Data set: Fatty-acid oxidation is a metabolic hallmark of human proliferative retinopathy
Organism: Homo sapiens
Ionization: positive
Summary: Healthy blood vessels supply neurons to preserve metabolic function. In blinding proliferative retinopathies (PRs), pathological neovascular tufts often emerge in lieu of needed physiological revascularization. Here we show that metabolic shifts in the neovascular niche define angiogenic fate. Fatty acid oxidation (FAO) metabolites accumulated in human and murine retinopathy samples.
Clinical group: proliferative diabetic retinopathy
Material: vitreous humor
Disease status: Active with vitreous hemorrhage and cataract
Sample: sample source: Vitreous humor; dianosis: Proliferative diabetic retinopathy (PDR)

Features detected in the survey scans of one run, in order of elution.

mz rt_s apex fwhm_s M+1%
215.095 20 4.6e5 3 -
89.060 21 1.6e6 2 -
81.070 21 1.6e6 2 -
95.049 21 1.5e6 2 -
214.085 21 9.8e5 3 -
144.138 22 1.1e6 2 -
116.107 22 4.9e5 3 -
88.076 23 5.3e5 45 5
144.982 23 2.9e5 28 -
140.107 23 1.1e6 10 -
157.084 23 2.1e5 4 -
250.178 23 1.7e5 4 -
146.980 23 1.3e5 14 -
85.076 24 1.8e5 2 -
125.986 26 1.7e5 8 -
141.959 26 1.4e5 8 -
163.133 26 1.1e6 60 8
135.101 26 8.2e5 23 -
234.134 26 1.3e5 47 -
130.086 27 1.5e5 44 -
182.985 29 3.4e5 8 -
167.013 29 1.8e5 7 -
124.087 33 1.1e6 12 -
114.091 34 1.6e6 10 -
85.076 35 4.5e5 2 -
88.112 36 1.3e5 69 -
114.091 39 1.6e6 5 -
140.107 40 1.2e6 12 -
173.081 40 1.7e5 41 -
74.096 41 1.7e6 2 -
83.060 41 1.4e6 19 -
114.091 42 1.6e6 10 -
85.076 43 1.7e5 5 -
124.087 44 1.5e6 13 -
140.107 45 1.2e6 3 -
123.092 45 7.0e5 26 -
85.076 46 1.7e5 2 -
140.107 50 1.2e6 5 -
85.076 52 2.0e5 2 -
124.087 53 1.8e6 10 -
200.972 54 1.6e5 29 -
83.060 55 1.4e6 5 -
223.988 55 1.0e6 46 -
85.076 55 2.6e5 2 -
82.052 55 3.4e5 5 -
140.107 56 1.3e6 6 -
182.962 56 2.1e5 27 -
123.079 57 3.2e5 5 -
140.107 58 1.2e6 2 -
234.965 59 2.4e5 4 -
232.985 62 1.5e5 8 -
83.060 63 1.6e6 14 -
82.053 63 4.4e5 3 -
123.079 63 4.3e5 3 6
85.076 63 7.6e5 2 -
81.045 63 2.2e5 3 -
110.071 63 2.0e5 3 -
101.071 63 1.2e5 3 -
228.196 64 1.1e6 62 -
134.060 64 9.8e5 6 9
133.052 64 4.5e5 7 9
190.017 64 2.1e5 7 -
110.060 65 3.4e5 6 -
265.097 65 2.9e5 6 19
247.087 65 1.4e5 7 19
250.988 66 1.9e5 9 -
265.003 66 1.3e5 10 -
173.081 67 1.3e5 5 -
369.351 68 1.9e5 5 26
85.076 69 3.2e5 2 -
421.081 69 4.4e5 4 18
96.044 70 1.4e6 7 -
364.342 73 1.3e5 6 18
82.053 74 4.1e5 3 -
85.076 74 4.0e5 2 -
123.079 74 3.8e5 2 -
276.017 74 1.2e5 6 -
110.071 76 2.1e5 2 -
123.079 76 2.0e5 2 -
124.087 78 1.4e6 4 -
173.081 80 1.2e5 8 -
141.110 80 1.2e5 84 -
332.061 82 1.5e5 10 17
85.076 82 3.7e5 2 -
338.342 82 1.4e5 52 -
123.079 83 2.9e5 4 -
82.053 83 2.4e5 4 -
110.071 83 1.8e5 2 -
143.107 83 1.6e5 4 -
358.117 84 3.9e5 4 10
363.072 84 2.3e5 5 18
342.122 84 1.8e5 4 11
347.077 84 1.2e5 4 -
127.112 84 2.0e5 5 -
127.039 84 1.6e5 7 -
126.055 84 1.1e5 7 -
466.410 85 1.5e5 4 24
452.395 85 1.2e5 6 31
85.076 85 4.6e5 2 -
278.978 86 1.6e5 8 -
